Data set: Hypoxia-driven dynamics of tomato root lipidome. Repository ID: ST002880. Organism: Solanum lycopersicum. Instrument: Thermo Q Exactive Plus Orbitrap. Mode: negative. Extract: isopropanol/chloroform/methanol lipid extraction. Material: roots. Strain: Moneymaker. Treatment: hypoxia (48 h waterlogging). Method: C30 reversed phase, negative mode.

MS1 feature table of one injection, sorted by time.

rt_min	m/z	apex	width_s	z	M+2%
23.49	212.8490	7.4e4	25	-	-
23.49	127.0387	6.0e4	7	-	-
23.50	231.9313	1.7e5	30	-	-
23.55	146.9222	1.3e5	15	-	-
23.56	113.9248	1.7e5	3	-	-
23.56	127.0386	6.7e4	2	-	-
23.57	113.0228	1.9e5	10	-	-
23.61	116.9196	4.5e5	5	-	-
23.61	121.0281	1.7e5	56	-	-
23.61	146.9222	1.3e5	5	-	-
23.63	112.9801	1.5e5	10	-	-
23.66	726.6618	5.7e4	7	1	18
23.67	113.9248	2.0e5	8	-	-
23.67	433.3686	1.5e5	29	-	-
23.67	213.9101	1.5e5	10	1	-
23.67	271.0160	1.2e5	8	-	-
23.67	210.9158	8.6e4	9	-	-
23.69	248.9602	1.9e5	8	1	-
23.69	113.0234	1.7e5	7	-	-
23.69	197.9624	8.4e4	7	-	-
23.69	294.9502	8.2e4	7	-	-
23.70	112.9804	1.4e5	12	-	-
23.70	158.9896	9.0e4	8	-	-
23.70	845.6510	6.0e4	6	1	-
23.72	112.9463	9.8e4	2	-	-
23.77	228.9053	1.5e5	40	-	-
23.77	112.9458	8.9e4	2	-	-
23.78	738.6619	1.3e5	8	1	14
23.79	116.9272	3.6e5	4	-	-
23.80	873.6736	1.2e5	7	1	5
23.81	113.0236	6.8e4	1	-	-
23.82	112.9458	8.4e4	3	-	-
23.85	145.0494	2.2e5	46	-	-
23.85	100.9321	1.7e5	2	-	-
23.92	828.6491	4.9e5	8	1	14
23.93	146.9223	1.5e5	21	-	-
23.93	131.0701	8.0e4	29	-	-
23.93	196.9211	7.1e4	184	-	-
23.96	613.5565	4.6e5	10	1	11
23.96	112.9799	1.9e5	9	-	-
23.96	239.0594	6.0e4	5	-	-
23.99	943.7199	7.5e4	11	1	-
24.00	112.9449	2.1e5	10	-	-
24.00	180.9722	1.1e5	22	-	-
24.00	113.0240	1.0e5	11	-	-
24.00	284.8671	6.8e4	20	-	-
24.00	287.8660	6.8e4	16	-	-
24.01	188.8870	6.9e4	22	-	-
24.03	197.9624	1.9e5	19	-	-
24.03	158.9897	1.0e5	8	-	-
24.03	342.8550	5.8e4	24	-	-
24.03	271.0160	3.2e5	18	1	-
24.03	220.8769	2.3e5	21	-	-
24.03	113.9248	2.3e5	8	-	-
24.03	219.8781	2.3e5	22	-	-
24.03	294.9502	1.7e5	18	1	-
24.03	221.8783	1.5e5	22	-	-
24.03	942.7170	1.4e5	9	-	-
24.03	280.8982	1.1e5	16	1	-
24.03	127.0387	7.8e4	28	-	-
24.03	134.9204	5.6e4	9	-	-
24.03	338.8576	5.6e4	20	-	-
24.03	319.8725	5.5e4	13	-	-
24.04	290.8657	9.3e4	21	-	-
24.04	214.9087	5.8e4	19	-	-
24.06	134.8933	3.6e5	10	-	-
24.06	218.8774	1.3e5	22	-	-
24.06	288.8648	7.6e4	22	-	-
24.07	112.9874	1.8e5	25	-	-
24.07	158.9897	1.0e5	12	-	-
24.07	136.8903	9.4e4	10	-	-
24.08	113.0228	2.4e5	3	-	-
24.08	112.9800	2.1e5	17	-	-
24.08	341.8573	6.7e4	22	-	-
24.09	156.9799	4.2e5	22	-	-
24.09	258.9007	3.9e5	20	-	-
24.09	222.8777	3.5e5	22	-	-
24.09	133.9223	2.6e5	20	1	-
24.09	213.9101	2.3e5	18	1	-
24.09	189.9203	2.1e5	24	-	-
24.09	138.0184	1.6e5	68	-	-
24.09	130.9277	1.4e5	21	-	-
24.09	224.8798	1.3e5	21	-	-
24.09	131.0337	1.2e5	147	-	-
24.09	190.8875	9.3e4	23	-	-
24.09	228.9937	9.1e4	694	-	-
24.09	871.6668	8.3e4	6	1	23
24.09	156.8937	7.2e4	22	-	-
24.09	127.0386	6.6e4	5	-	-
24.09	118.9352	6.2e4	21	-	-
24.09	152.0342	6.0e4	6	-	-
24.09	335.8559	5.9e4	19	-	-
24.10	117.9273	4.4e5	22	1	8
24.10	118.9228	2.4e5	17	-	-
24.10	160.9727	2.3e5	23	-	-
24.10	101.9323	1.6e5	22	1	-
24.10	200.8581	1.5e5	19	-	-
24.10	131.9143	1.2e5	22	-	-
24.10	210.9158	1.2e5	18	-	-
24.10	162.8923	1.0e5	22	-	-
24.10	334.8546	8.3e4	20	-	-
24.10	259.9006	7.9e4	19	-	-
24.10	134.9205	7.2e4	12	-	-
24.12	113.9248	3.1e5	8	-	-
24.12	142.9278	2.5e5	20	-	-
24.12	112.9454	1.9e5	10	-	-
24.12	117.9177	1.9e5	20	-	-
24.12	160.8916	7.4e4	22	-	-
24.14	114.9327	2.1e5	22	-	-
24.14	113.0241	8.2e4	4	-	-
24.15	160.9173	1.9e5	22	-	-
24.15	216.8790	1.9e5	22	-	-
24.15	145.9300	8.1e4	24	-	-
24.15	145.9256	6.3e4	20	-	-
24.16	159.9778	2.6e5	24	-	-
24.16	433.3686	1.9e5	25	1	-
24.16	336.8556	1.4e5	20	-	-
24.16	927.7293	7.4e4	8	1	-
24.16	236.9299	6.9e4	15	-	-
24.18	121.0281	1.6e5	37	-	-
24.18	184.8889	7.1e4	22	-	-
24.18	330.8569	7.0e4	21	-	-
24.18	317.0057	6.8e4	17	-	-
24.19	333.8559	7.7e4	21	-	-
24.22	134.8934	3.3e5	11	-	-
24.22	112.9804	2.0e5	15	-	-
24.22	112.9808	1.7e5	6	-	-
24.22	112.9459	1.6e5	7	-	-
24.22	129.0544	1.0e5	805	-	-
24.22	722.6670	7.3e4	6	1	-
24.23	113.0226	2.1e5	6	-	-
24.23	146.9222	1.6e5	16	-	-
24.23	206.8501	7.0e4	9	-	-
24.23	187.8879	6.8e4	20	-	-
24.23	127.0387	6.5e4	6	-	-
24.23	117.0543	5.8e4	344	-	-
24.24	212.8490	9.8e4	19	-	-
24.24	209.8492	6.8e4	18	-	-
24.26	210.8483	7.4e4	13	-	-
24.27	158.9898	9.1e4	7	-	-
24.28	127.0387	5.9e4	10	-	-
24.29	146.9223	1.5e5	16	-	-
24.29	696.6515	6.9e4	5	1	13
24.29	683.5987	6.0e4	7	1	-
24.31	112.9808	1.2e5	6	-	-
24.37	112.9461	7.9e4	3	-	-
24.38	861.6791	9.4e4	8	1	15
24.41	112.9450	1.2e5	8	-	-
24.41	113.0220	8.2e4	2	-	-
24.44	859.6668	3.1e5	7	1	-
24.45	134.8933	2.6e5	4	-	-
24.49	113.9248	1.9e5	7	-	-
24.54	740.6778	6.5e4	6	1	-
24.56	160.9173	2.1e5	25	-	-
24.56	112.9800	2.0e5	11	-	-
24.56	113.9248	1.9e5	7	-	-
24.56	146.9223	1.6e5	10	-	-
24.56	336.8555	1.5e5	22	1	-
24.56	333.8559	9.6e4	21	-	-
24.56	330.8569	8.1e4	22	-	-
24.57	127.0386	5.7e4	2	-	-
24.58	258.9007	4.2e5	20	-	-
24.58	200.8581	1.5e5	21	-	-
24.58	131.9143	1.1e5	31	1	-
24.58	334.8546	1.0e5	22	-	-
24.58	134.9205	5.6e4	10	-	-
24.59	117.9177	1.4e5	34	-	-
24.59	280.8983	9.1e4	8	-	-
24.59	313.0786	8.3e4	4	1	-
24.60	239.0594	1.0e5	5	-	-
24.60	873.6829	9.9e4	5	1	-
24.60	259.9005	9.5e4	20	-	-
24.60	165.0399	5.7e4	5	-	-
24.64	113.0232	2.2e5	10	-	-
24.65	973.7477	8.5e4	6	1	17
24.65	208.8481	7.2e4	21	-	-
24.65	135.8935	6.3e4	23	-	-
24.66	136.8904	1.7e5	22	-	-
24.68	212.8490	1.2e5	24	-	-
24.68	842.6640	7.6e4	7	1	-
24.70	134.8934	4.7e5	11	-	-
24.70	210.8483	9.4e4	24	-	-
24.70	209.8492	9.4e4	22	-	-
24.70	160.8915	8.4e4	24	-	-
24.72	627.5721	4.3e5	9	1	14
24.72	113.9248	2.4e5	7	-	-
24.72	112.9443	1.6e5	6	-	-
24.72	332.8549	5.5e4	22	-	-
24.74	117.9349	4.6e5	31	-	-
24.74	114.9327	1.7e5	26	-	-
24.74	317.0057	6.7e4	21	-	-
24.75	113.0234	2.4e5	11	-	-
24.75	118.9255	1.0e5	24	-	-
24.75	335.8559	7.3e4	21	-	-
24.75	299.9190	6.5e4	24	-	-
24.77	213.9101	1.9e5	22	1	-
24.78	145.9224	4.8e5	34	-	-
24.78	182.9877	1.2e5	761	-	-
24.78	338.8576	7.3e4	21	-	-
24.79	156.9799	3.5e5	35	-	-
24.79	118.9228	2.2e5	22	-	-
24.79	112.9802	2.1e5	15	-	-
24.79	133.9223	2.1e5	35	-	-
24.79	142.9278	2.0e5	34	-	-
24.79	101.9323	1.5e5	25	-	-
24.81	112.9803	2.3e5	24	-	-
24.81	112.9455	2.0e5	9	-	-
24.81	189.9203	1.5e5	38	-	-
24.81	130.9277	1.1e5	25	-	-
24.81	145.9300	8.8e4	25	-	-
24.81	207.0504	7.6e4	1404	-	-
24.81	127.0387	7.5e4	19	-	-
24.81	236.9299	7.3e4	14	-	-
24.81	844.7398	7.1e4	5	1	28
24.81	134.9205	5.6e4	15	-	-
24.82	433.3686	2.1e5	38	1	-
24.82	121.0281	1.8e5	36	-	-
24.82	145.0858	1.0e5	586	-	-
24.82	157.0495	7.4e4	536	-	-
24.82	899.6985	6.1e4	8	1	-
24.84	885.6827	4.2e5	8	1	18
24.84	134.8937	2.4e5	5	-	-
24.88	873.6825	1.6e5	8	1	27
24.90	112.9446	1.8e5	8	-	-
24.90	146.9223	1.4e5	16	-	-
24.90	117.0179	9.4e4	112	-	-
24.92	138.0184	1.5e5	45	-	-
24.94	197.9624	2.7e5	7	-	-
24.94	294.9503	2.4e5	7	1	-
24.94	180.9722	1.2e5	31	-	-
24.94	147.9200	9.7e4	147	-	-
24.96	271.0160	4.2e5	6	1	-
24.96	258.9007	3.2e5	7	-	-
24.96	113.0229	2.3e5	7	-	-
24.96	280.8982	1.7e5	5	-	-
24.96	228.9054	1.5e5	33	-	-
24.96	200.8582	1.3e5	6	-	-
24.96	290.8657	1.2e5	7	-	-
24.96	227.9814	1.1e5	8	-	-
24.96	334.8546	9.9e4	6	-	-
24.96	210.9158	9.8e4	8	-	-
24.96	287.8661	8.2e4	7	-	-
24.96	284.8670	6.0e4	33	-	-
24.96	319.8725	5.5e4	5	-	-
24.97	336.8555	1.5e5	7	-	-
24.97	333.8559	8.9e4	7	-	-
24.97	330.8570	8.9e4	7	-	-
24.97	288.8648	7.0e4	34	-	-
24.97	335.8560	6.9e4	6	-	-
24.97	259.9006	6.6e4	8	-	-
25.03	722.4711	9.1e4	4	2	-
25.04	868.6799	6.6e4	5	1	23
25.05	112.9456	1.5e5	11	-	-
25.09	165.0398	1.0e5	5	-	-
25.10	113.0233	2.0e5	8	-	-
25.10	239.0594	1.9e5	5	-	-
25.10	135.8935	7.1e4	20	-	-
25.11	136.8904	1.9e5	21	-	-
25.11	112.9800	1.9e5	8	-	-
25.11	313.0785	1.4e5	5	-	-
25.11	223.0278	5.8e4	5	-	-
25.12	112.9462	1.4e5	6	-	-
25.15	146.9224	1.6e5	25	-	-
25.18	220.8770	4.1e5	7	-	-
25.18	219.8781	3.8e5	8	-	-
25.18	216.8791	3.4e5	7	-	-
25.18	899.6983	2.9e5	6	1	20
25.18	224.8798	2.4e5	9	-	-
25.18	218.8774	2.3e5	8	-	-
25.18	221.8783	2.2e5	8	-	-
25.18	190.8876	1.6e5	7	-	-
25.18	188.8870	1.1e5	7	-	-
25.18	187.8879	1.1e5	9	-	-
25.18	184.8889	1.1e5	8	-	-
25.18	160.8916	9.3e4	9	-	-
25.18	156.8938	7.6e4	9	-	-
25.18	192.8896	7.6e4	7	-	-
25.18	196.8782	7.5e4	6	-	-
25.18	189.8882	7.5e4	6	-	-
25.18	186.8872	7.4e4	8	-	-
25.18	341.8573	6.5e4	12	-	-
25.18	342.8548	6.4e4	11	-	-
25.20	146.9648	7.3e4	6	-	-
25.22	112.9800	1.8e5	7	-	-
25.26	113.0225	1.9e5	11	-	-
25.28	856.6800	1.3e5	6	1	17
25.28	127.0387	7.1e4	33	-	-
25.29	112.9457	1.9e5	8	-	-
25.29	731.6348	1.8e5	6	1	15
25.30	113.0239	1.2e5	4	-	-
25.31	639.5722	1.0e5	6	1	-
25.33	116.9195	4.1e5	15	-	-
25.35	112.9801	2.2e5	13	-	-
25.35	158.9898	1.0e5	15	-	-
25.36	667.6036	4.5e5	7	1	17
25.36	113.0225	2.0e5	5	-	-
25.38	332.8550	5.9e4	16	-	-
25.39	112.9448	1.9e5	9	-	-
25.43	224.8798	2.0e5	15	-	-
25.43	103.0386	1.5e5	254	-	-
25.43	184.8889	1.0e5	15	1	-
25.43	284.8670	9.1e4	17	-	-
25.43	330.8569	8.9e4	16	-	-
25.43	131.0701	7.9e4	860	-	-
25.43	292.8678	5.7e4	18	-	-
25.45	197.9624	3.7e5	10	-	-
25.45	294.9502	2.7e5	10	1	-
25.45	113.0231	2.4e5	6	-	-
25.45	280.8982	2.1e5	10	1	-
25.45	287.8660	9.4e4	17	-	-
25.45	131.9143	9.0e4	41	-	-
25.45	249.9636	6.2e4	8	-	-
25.45	243.9528	5.9e4	11	-	-
25.47	319.8726	7.9e4	9	-	-
25.50	334.8546	1.2e5	16	-	-
25.50	239.0595	1.1e5	6	-	-
25.50	313.0787	8.7e4	6	-	-
25.50	165.0399	6.6e4	6	-	-
25.51	258.9007	3.6e5	15	-	-
25.51	112.9801	2.1e5	22	-	-
25.51	118.9228	1.9e5	19	-	-
25.51	213.9101	1.9e5	15	1	-
25.51	200.8581	1.4e5	15	-	-
25.51	290.8656	1.3e5	18	-	-
25.51	333.8559	1.1e5	15	-	-
25.51	210.9158	1.0e5	16	-	-
25.51	259.9005	7.1e4	15	-	-
25.51	317.0057	6.9e4	15	-	-
25.53	336.8556	1.6e5	16	1	-
25.53	299.9191	8.0e4	17	-	-
25.53	335.8560	7.4e4	16	-	-
25.55	208.8481	1.1e5	34	-	-
25.58	158.9898	1.1e5	97	-	-
25.59	113.0233	2.0e5	3	-	-
25.59	882.6957	7.8e4	6	1	25
25.62	113.0224	2.0e5	4	-	-
25.65	112.9451	1.8e5	8	-	-
25.73	887.6979	2.4e5	6	1	16
25.73	209.8492	1.4e5	23	-	-
25.73	206.8501	1.3e5	33	-	-
25.73	214.8509	9.0e4	12	-	-
25.73	211.8501	8.1e4	10	-	-
25.74	214.8458	6.4e4	34	-	-
25.76	113.0230	2.4e5	12	-	-
25.78	334.8546	9.5e4	11	-	-
25.78	330.8569	9.0e4	8	-	-
25.78	333.8559	8.7e4	9	-	-
25.78	332.8548	5.6e4	9	-	-
25.81	258.9006	2.6e5	11	-	-
25.81	112.9801	1.9e5	29	-	-
25.81	112.9808	1.8e5	12	-	-
25.81	336.8555	1.5e5	11	-	-
25.81	200.8581	1.1e5	9	-	-
25.81	335.8559	7.1e4	9	-	-
25.81	259.9004	6.7e4	9	-	-
25.83	239.0594	1.7e5	8	-	-
25.83	313.0786	1.2e5	6	-	-
25.83	165.0398	1.0e5	6	-	-
25.83	223.0279	6.1e4	8	-	-
25.85	156.8937	1.1e5	19	-	-
25.88	216.8790	4.7e5	15	-	-
25.88	149.9357	4.7e5	171	-	-
25.88	220.8769	4.6e5	17	-	-
25.88	219.8781	4.5e5	18	-	-
25.88	174.9551	3.4e5	220	-	-
25.88	224.8798	3.2e5	14	-	-
25.88	221.8783	3.0e5	15	-	-
25.88	145.0494	2.9e5	296	-	-
25.88	261.9141	2.9e5	14	1	-
25.88	218.8773	2.6e5	16	-	-
25.88	190.8875	2.2e5	14	-	-
25.88	146.9224	1.9e5	33	-	-
25.88	162.8923	1.8e5	14	-	-
25.88	165.8363	1.8e5	8	-	-
25.88	187.8879	1.7e5	12	-	-
25.88	163.8392	1.7e5	9	-	-
25.88	188.8869	1.5e5	17	-	-
25.88	170.8323	1.4e5	11	-	-
25.88	184.8889	1.4e5	15	-	-
25.88	160.8916	1.4e5	14	-	-
25.88	159.8928	1.3e5	15	-	-
25.88	342.8548	1.2e5	8	-	-
25.88	128.9582	1.2e5	137	-	-
25.88	241.8562	1.2e5	13	-	-
25.88	128.0340	1.1e5	92	-	-
25.88	235.0846	1.1e5	40	1	-
25.88	236.0826	1.0e5	34	-	-
25.88	260.9162	1.0e5	57	-	-
25.88	148.9176	9.7e4	26	-	-
25.88	186.8872	9.3e4	18	-	-
25.88	147.9200	9.2e4	53	-	-
25.88	129.9745	8.8e4	13	-	-
25.88	189.8882	8.6e4	14	-	-
25.88	341.8572	8.5e4	12	-	-
25.88	397.8888	8.4e4	13	-	-
25.88	186.1127	8.1e4	1354	-	-
25.88	225.0611	8.1e4	11	-	-
25.88	224.9988	7.9e4	5	-	-
25.88	127.0363	7.6e4	6	-	-
25.88	164.8944	7.5e4	14	-	-
